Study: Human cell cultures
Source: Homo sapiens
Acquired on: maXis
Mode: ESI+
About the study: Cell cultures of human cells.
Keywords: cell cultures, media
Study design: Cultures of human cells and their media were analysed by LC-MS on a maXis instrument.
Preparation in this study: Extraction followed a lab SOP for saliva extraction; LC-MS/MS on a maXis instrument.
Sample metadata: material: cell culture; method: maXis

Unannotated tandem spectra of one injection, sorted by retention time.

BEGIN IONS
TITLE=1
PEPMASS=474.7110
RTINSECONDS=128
114.038 4
140.066 9
158.093 4
160.043 12
168.068 4
176.095 8
186.091 13
204.098 4
217.064 25
220.043 5
222.092 4
245.086 5
246.114 14
263.149 57
287.027 6
317.093 5
335.108 5
379.162 5
379.183 9
407.189 19
408.198 4
409.209 6
439.205 7
458.694 100
459.190 29
459.687 19
459.851 5
460.186 9
END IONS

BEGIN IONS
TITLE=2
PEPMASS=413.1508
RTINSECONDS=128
136.068 22
162.042 46
162.061 20
213.117 23
255.058 18
281.102 100
282.107 19
284.202 26
301.139 12
312.269 18
389.171 18
411.424 35
END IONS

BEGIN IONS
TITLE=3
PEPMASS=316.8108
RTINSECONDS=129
91.054 17
97.053 7
102.093 14
110.062 12
122.060 12
126.058 8
140.070 16
160.043 73
161.081 7
168.076 7
176.053 9
176.093 26
177.098 9
186.087 16
187.076 9
197.098 7
203.120 13
204.098 27
217.067 20
220.047 19
221.124 17
246.123 25
263.148 100
264.151 15
288.111 7
306.136 9
306.693 7
316.809 7
END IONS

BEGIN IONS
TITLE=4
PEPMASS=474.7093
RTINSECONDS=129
148.082 10
160.043 100
171.059 8
176.083 23
204.095 11
217.071 11
220.041 25
221.123 39
246.118 25
263.145 59
335.106 17
336.102 11
351.153 39
352.163 12
363.167 8
379.162 8
379.680 9
390.163 14
395.194 8
395.696 11
407.187 10
439.206 10
458.695 55
459.199 35
459.704 27
460.685 8
466.211 8
474.710 40
END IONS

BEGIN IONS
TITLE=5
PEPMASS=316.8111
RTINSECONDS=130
91.055 22
112.084 4
114.038 12
115.025 4
122.063 9
126.058 4
136.069 3
140.071 10
144.066 5
158.080 6
160.044 55
161.048 4
161.071 3
162.041 4
176.094 14
177.098 5
179.104 7
203.079 5
204.097 15
217.060 10
220.039 5
221.125 21
246.121 24
263.147 100
264.159 6
265.150 4
284.785 4
316.810 4
END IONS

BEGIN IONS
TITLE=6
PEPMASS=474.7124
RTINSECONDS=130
112.079 4
160.039 12
176.071 7
186.080 5
202.031 14
204.099 14
217.064 17
218.067 4
220.045 10
221.042 6
221.130 9
246.121 23
263.148 100
264.152 9
296.091 4
335.103 7
351.145 7
379.175 11
393.374 4
407.187 13
419.700 4
439.213 19
440.227 5
453.533 4
458.690 35
459.185 20
459.710 8
460.188 6
END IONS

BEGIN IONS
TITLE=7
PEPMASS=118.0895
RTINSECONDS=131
91.054 11
118.090 100
END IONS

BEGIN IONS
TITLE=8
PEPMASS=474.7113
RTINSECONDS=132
140.073 29
158.082 8
160.042 55
176.073 9
176.098 9
177.074 8
200.097 8
202.079 7
203.081 8
204.097 8
217.063 23
221.125 36
246.119 15
263.147 90
264.154 14
308.129 7
335.107 20
351.148 9
379.164 24
379.681 7
386.165 10
395.190 8
407.182 14
436.697 10
439.215 22
458.692 100
459.192 42
459.697 24
END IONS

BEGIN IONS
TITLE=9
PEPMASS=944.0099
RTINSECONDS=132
263.152 22
295.097 77
314.101 10
336.171 28
458.079 17
464.116 22
465.133 18
480.089 16
503.072 29
552.950 24
575.534 17
645.997 14
660.995 27
665.993 22
682.507 36
684.915 22
735.010 25
763.614 15
811.104 24
816.194 27
820.083 14
840.388 15
844.394 22
872.841 18
874.432 27
920.319 18
929.335 16
944.006 100
END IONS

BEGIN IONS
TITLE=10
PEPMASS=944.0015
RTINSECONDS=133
267.009 28
274.087 37
285.130 28
295.091 100
296.097 28
321.104 18
357.072 25
393.079 24
464.133 47
465.145 20
470.364 27
478.981 17
480.089 22
498.091 27
578.041 22
582.271 20
625.246 38
669.048 12
694.129 17
741.009 25
757.831 25
779.948 18
845.668 24
870.390 17
883.276 48
884.281 19
890.246 13
929.247 24
END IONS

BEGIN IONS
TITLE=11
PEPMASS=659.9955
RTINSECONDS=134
121.046 4
176.070 5
295.058 7
295.094 100
296.098 17
298.030 4
311.178 5
440.899 2
442.143 30
443.158 7
443.917 3
464.127 10
582.265 5
592.507 4
END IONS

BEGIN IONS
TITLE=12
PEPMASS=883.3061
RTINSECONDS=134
176.059 7
198.111 4
293.083 5
295.094 100
296.097 29
313.115 9
317.066 9
371.192 5
442.140 39
443.153 9
460.982 7
464.123 14
465.139 6
482.115 4
498.128 7
519.049 6
600.080 9
658.218 5
710.157 7
715.474 7
755.803 4
764.639 4
804.924 4
829.828 7
835.568 6
859.458 5
860.343 6
865.253 5
END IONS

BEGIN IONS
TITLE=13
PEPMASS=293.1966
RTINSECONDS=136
102.096 35
123.117 71
145.050 32
160.030 38
174.888 35
176.065 26
193.144 100
202.114 59
203.105 42
END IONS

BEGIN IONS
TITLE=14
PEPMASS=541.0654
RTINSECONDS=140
108.046 9
129.102 4
156.011 36
157.018 8
158.017 4
176.090 7
234.008 5
263.144 6
268.170 7
271.034 100
272.027 6
273.039 8
273.751 3
283.092 6
293.005 3
309.121 4
309.148 6
317.891 6
339.731 5
362.050 4
441.228 5
486.126 4
487.260 6
504.859 6
509.993 5
519.196 4
524.690 6
538.716 5
END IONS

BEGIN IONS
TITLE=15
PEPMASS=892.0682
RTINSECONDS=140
120.077 8
139.055 10
186.077 12
233.121 9
241.970 10
271.028 96
272.014 9
272.936 9
273.033 19
287.945 7
289.958 8
292.925 7
295.008 10
349.971 8
354.957 10
423.909 7
455.982 7
456.019 8
475.980 7
486.876 8
540.010 7
558.995 8
559.046 7
622.026 100
623.051 19
629.599 10
879.437 8
889.832 10
END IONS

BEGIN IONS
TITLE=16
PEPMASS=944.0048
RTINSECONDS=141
157.018 61
187.107 67
206.071 93
233.118 70
244.025 50
271.031 68
293.020 73
363.976 38
377.897 44
407.174 100
410.668 54
424.467 47
454.772 72
466.852 47
475.895 54
545.613 52
564.298 49
577.843 42
578.783 37
617.389 52
663.634 27
733.816 55
767.403 84
772.965 37
818.888 39
845.948 57
922.050 55
923.689 49
END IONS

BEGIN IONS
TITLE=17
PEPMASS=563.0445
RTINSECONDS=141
196.066 4
202.105 9
230.072 8
290.138 14
291.181 4
291.715 7
291.753 3
293.014 100
293.095 5
293.140 10
294.006 12
295.015 5
360.214 12
389.134 3
416.159 8
448.922 8
452.198 5
464.141 12
475.203 2
478.819 5
494.949 11
520.922 7
542.329 8
543.790 6
END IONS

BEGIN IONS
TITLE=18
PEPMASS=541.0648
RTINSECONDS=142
116.030 4
156.014 24
177.979 5
236.979 4
241.093 4
271.032 100
271.113 3
272.038 14
273.033 7
291.126 3
308.857 3
309.135 3
329.118 2
331.951 4
376.152 3
410.009 5
452.802 2
490.208 4
524.190 7
END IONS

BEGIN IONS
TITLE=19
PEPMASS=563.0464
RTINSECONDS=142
106.027 7
269.114 6
271.035 14
293.014 100
293.273 3
294.018 21
311.021 9
312.075 3
340.774 5
392.908 6
447.141 7
474.708 7
484.942 4
495.025 8
542.288 8
544.715 7
END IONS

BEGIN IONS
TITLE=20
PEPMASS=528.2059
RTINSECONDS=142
110.061 18
126.055 20
140.071 100
164.917 13
176.090 18
194.102 57
217.070 25
218.074 12
220.044 10
261.100 19
264.144 23
272.020 11
283.117 12
284.864 14
299.042 12
326.882 19
333.148 31
334.147 13
351.153 34
351.181 30
352.171 23
369.053 12
369.165 28
412.976 10
433.169 18
443.945 18
493.190 15
510.182 15
END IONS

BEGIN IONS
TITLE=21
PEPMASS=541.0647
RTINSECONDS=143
92.052 3
156.012 30
157.013 2
158.011 4
160.036 2
199.083 2
239.114 3
271.033 100
272.035 4
273.032 13
274.031 2
293.005 3
374.205 2
462.910 3
507.495 2
END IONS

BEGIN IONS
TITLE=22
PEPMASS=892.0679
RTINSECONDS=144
146.072 7
156.012 25
172.120 5
227.928 5
258.141 6
269.903 5
271.034 85
273.033 14
293.002 7
326.993 5
331.961 11
332.922 5
393.997 6
413.988 7
414.971 5
475.958 6
478.000 5
525.016 5
540.014 12
559.987 5
590.816 5
622.029 100
623.043 12
626.828 5
710.843 5
757.413 5
872.866 6
884.418 5
END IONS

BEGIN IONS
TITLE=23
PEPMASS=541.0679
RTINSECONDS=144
108.044 5
156.013 43
157.020 3
158.011 2
271.033 100
272.034 18
273.026 7
END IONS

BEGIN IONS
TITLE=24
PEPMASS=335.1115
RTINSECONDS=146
139.076 26
151.091 24
211.095 15
280.998 7
335.109 100
END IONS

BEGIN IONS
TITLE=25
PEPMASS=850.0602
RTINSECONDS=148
173.997 10
286.069 10
355.078 10
375.036 12
377.143 44
453.239 11
491.046 10
503.496 9
537.289 12
541.276 8
553.301 13
565.570 13
596.979 23
621.474 11
622.026 8
635.991 8
655.988 9
657.505 11
675.993 11
676.982 10
678.874 11
678.943 11
737.345 9
756.032 16
758.378 8
808.002 100
809.004 39
810.381 12
END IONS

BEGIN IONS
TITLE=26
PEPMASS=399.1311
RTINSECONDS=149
111.970 92
132.102 46
176.097 65
253.992 59
267.105 100
272.899 68
274.909 49
279.073 72
289.873 19
298.118 38
315.131 69
347.981 59
377.993 61
381.845 93
385.206 41
END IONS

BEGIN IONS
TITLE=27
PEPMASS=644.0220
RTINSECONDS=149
199.074 24
251.096 33
275.836 8
364.147 11
390.153 16
418.005 44
436.128 17
438.170 28
450.987 24
464.751 30
507.137 23
537.635 48
540.223 34
567.150 23
582.681 17
609.807 29
613.601 45
619.943 100
620.260 37
641.319 27
END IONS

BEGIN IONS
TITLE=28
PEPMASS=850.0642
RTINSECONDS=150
175.113 12
255.071 10
263.946 14
293.010 8
308.971 11
357.019 8
370.236 11
396.126 10
431.925 19
474.766 9
534.013 12
546.070 8
550.212 9
563.974 15
582.011 9
650.137 12
655.716 10
655.961 8
656.024 10
656.977 12
676.018 10
676.967 11
695.990 8
700.087 12
762.808 11
808.000 100
808.992 12
848.413 21
END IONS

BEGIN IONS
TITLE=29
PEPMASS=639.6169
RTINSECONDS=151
136.146 16
147.081 14
171.070 17
200.060 14
203.064 17
216.068 12
217.080 33
270.074 16
280.108 12
287.080 12
348.196 15
373.993 13
375.768 16
380.148 20
427.001 12
427.082 18
436.989 13
454.287 13
457.274 17
527.582 20
543.304 13
558.301 18
599.404 12
606.826 16
612.619 58
612.963 100
613.292 48
613.626 32
END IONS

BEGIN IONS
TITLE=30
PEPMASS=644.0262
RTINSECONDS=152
122.075 40
173.058 62
189.071 58
216.127 67
315.816 38
342.246 45
409.179 59
414.155 65
433.714 61
440.738 48
451.280 52
469.277 58
520.792 100
525.271 43
550.181 41
563.759 82
565.264 62
611.904 82
612.613 86
612.948 50
613.609 95
619.884 42
619.961 52
620.595 85
621.486 65
634.803 60
638.792 44
642.143 71
END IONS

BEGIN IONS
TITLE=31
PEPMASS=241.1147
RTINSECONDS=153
84.083 51
85.081 5
86.067 5
91.054 10
95.090 7
114.037 12
116.067 5
129.107 5
130.088 8
131.089 6
141.100 15
147.114 48
156.054 5
160.045 100
161.034 8
173.054 6
174.068 7
176.074 4
177.070 3
189.065 4
204.135 13
206.910 4
217.063 18
218.106 11
220.997 4
222.084 4
223.171 4
237.884 6
END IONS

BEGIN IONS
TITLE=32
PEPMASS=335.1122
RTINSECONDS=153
133.098 40
167.102 54
243.081 71
289.096 100
290.118 37
292.268 28
END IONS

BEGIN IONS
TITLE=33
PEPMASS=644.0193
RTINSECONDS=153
171.114 27
182.161 20
211.963 14
213.094 25
222.157 26
274.110 21
284.045 32
291.154 26
328.948 30
376.188 22
424.200 41
427.027 42
462.541 18
465.193 34
465.922 37
468.653 23
475.207 18
478.769 18
513.927 14
526.811 16
580.352 23
602.001 23
605.243 46
614.287 35
615.087 18
641.952 38
642.360 18
644.027 100
END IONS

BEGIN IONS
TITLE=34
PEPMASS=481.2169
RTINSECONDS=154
130.090 24
131.090 27
141.103 26
147.116 88
149.119 28
160.039 31
164.921 43
204.133 68
216.915 27
217.062 28
217.131 25
220.040 79
221.055 32
222.038 29
263.118 33
271.092 26
276.019 39
280.842 31
287.905 24
289.100 28
319.180 26
322.173 100
371.081 27
406.983 50
454.232 25
456.139 23
461.100 23
462.785 33
END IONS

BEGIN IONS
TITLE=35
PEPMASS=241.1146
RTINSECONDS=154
84.083 22
91.056 8
111.093 2
114.038 11
127.109 3
130.087 15
131.088 5
136.083 4
141.106 9
142.110 2
147.114 20
148.078 2
148.111 2
158.068 3
160.044 100
161.050 5
162.043 4
176.072 5
203.080 4
204.138 4
209.106 4
217.073 7
220.041 14
222.926 2
232.103 4
END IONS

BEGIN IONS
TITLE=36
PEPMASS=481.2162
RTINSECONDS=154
84.076 6
116.075 6
130.084 12
147.117 18
160.046 22
168.115 11
176.069 5
190.085 4
202.030 3
204.135 6
217.066 23
221.053 6
276.170 9
283.114 2
289.109 10
309.100 8
322.181 20
323.188 3
331.880 8
335.111 4
351.002 7
364.183 5
407.184 5
414.257 1
419.179 4
481.215 100
END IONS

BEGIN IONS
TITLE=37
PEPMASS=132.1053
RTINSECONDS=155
86.098 8
86.117 12
87.102 12
114.968 7
132.102 100
END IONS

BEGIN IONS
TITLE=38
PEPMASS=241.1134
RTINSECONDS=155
84.085 14
91.057 6
112.081 8
129.099 6
130.087 17
134.974 6
141.101 5
142.100 5
142.179 5
147.115 20
158.124 7
160.044 100
161.043 6
161.084 6
162.039 14
175.062 6
176.086 4
180.104 10
198.148 5
204.131 9
217.066 22
217.956 8
218.019 3
218.112 7
221.957 4
223.170 3
223.206 7
241.114 7
END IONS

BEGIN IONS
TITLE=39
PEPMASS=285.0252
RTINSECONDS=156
108.044 18
118.052 3
155.969 3
156.012 100
157.013 8
158.034 4
164.916 5
179.108 3
206.203 4
207.091 3
221.088 3
260.108 3
261.109 3
265.905 3
267.973 3
268.045 3
END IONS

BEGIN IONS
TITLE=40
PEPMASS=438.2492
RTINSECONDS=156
112.957 51
115.040 40
194.869 40
205.082 44
210.962 28
211.942 41
217.239 59
247.063 51
291.069 46
313.036 54
318.025 39
324.231 38
328.991 51
331.006 100
344.035 41
389.020 59
394.030 96
401.085 48
436.031 49
END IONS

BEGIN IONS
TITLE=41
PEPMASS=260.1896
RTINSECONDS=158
129.060 54
144.108 83
157.973 96
185.080 47
190.069 100
201.112 80
244.149 64
END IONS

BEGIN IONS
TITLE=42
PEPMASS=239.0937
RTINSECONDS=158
166.102 41
199.176 100
221.139 40
222.118 30
223.113 29
END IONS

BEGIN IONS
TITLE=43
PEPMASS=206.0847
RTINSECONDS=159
105.069 21
118.950 8
135.940 27
160.075 60
164.965 22
169.086 8
186.954 37
186.980 18
188.061 5
206.085 100
END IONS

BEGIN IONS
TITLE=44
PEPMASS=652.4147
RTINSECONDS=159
201.126 47
213.158 61
244.124 73
245.129 73
285.041 60
302.907 26
310.200 36
311.819 20
318.152 25
376.754 29
402.918 35
406.817 23
406.975 29
409.287 100
440.250 64
441.260 37
441.311 18
493.552 49
495.914 29
497.231 32
503.290 43
552.010 32
552.926 41
572.125 27
583.347 25
600.347 41
632.112 33
638.338 37
END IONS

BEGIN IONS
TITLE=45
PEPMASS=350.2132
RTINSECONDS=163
98.106 18
145.053 20
159.058 12
163.109 14
202.109 100
216.123 22
218.127 20
228.114 12
243.140 14
250.141 24
283.102 11
293.994 11
313.172 11
334.022 12
350.213 40
END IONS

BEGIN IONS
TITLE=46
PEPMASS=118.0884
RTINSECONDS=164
118.052 25
118.087 100
118.436 4
END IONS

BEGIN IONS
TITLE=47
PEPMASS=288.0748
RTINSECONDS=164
98.022 15
109.103 19
120.018 13
122.025 18
148.074 21
151.985 14
154.880 5
160.043 100
161.050 51
161.087 12
176.077 28
177.033 42
192.045 11
204.803 3
211.141 13
217.058 12
220.042 36
241.030 39
245.145 19
250.117 21
255.120 10
256.117 13
286.177 11
END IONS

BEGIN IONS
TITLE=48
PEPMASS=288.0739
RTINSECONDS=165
87.047 8
102.003 10
113.067 11
114.035 10
115.043 11
122.007 8
122.026 8
150.053 6
151.989 35
154.001 14
154.982 12
155.996 8
160.044 100
160.125 7
161.046 10
162.027 9
176.064 17
179.044 4
196.027 7
201.041 7
202.036 8
207.142 9
217.066 6
231.945 6
241.031 73
242.094 7
249.221 8
280.032 9
END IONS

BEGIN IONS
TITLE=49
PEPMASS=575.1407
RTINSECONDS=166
137.955 20
151.983 33
202.038 50
223.019 33
241.032 74
243.032 41
257.937 26
269.130 42
301.152 26
304.914 28
335.101 36
357.220 17
376.757 34
389.808 23
394.838 46
415.026 30
416.085 100
417.089 36
474.704 64
557.982 29
END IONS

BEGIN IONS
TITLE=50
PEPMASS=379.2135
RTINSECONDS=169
86.095 12
101.064 25
116.074 13
127.084 20
131.071 25
138.124 27
144.072 33
174.057 17
176.095 24
202.104 18
205.061 18
212.103 28
216.129 27
228.176 21
229.151 68
258.924 17
260.114 23
261.108 27
262.886 22
269.162 23
324.218 22
339.148 33
340.044 27
342.266 16
358.230 33
360.195 21
361.337 22
379.210 100
END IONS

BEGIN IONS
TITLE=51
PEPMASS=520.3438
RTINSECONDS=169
102.093 16
147.114 28
207.063 7
222.148 27
327.213 14
334.977 9
348.771 20
403.868 7
411.730 14
441.945 17
482.261 19
489.501 18
498.489 16
498.808 19
503.312 100
504.316 29
505.292 8
507.489 24
508.498 21
520.337 84
END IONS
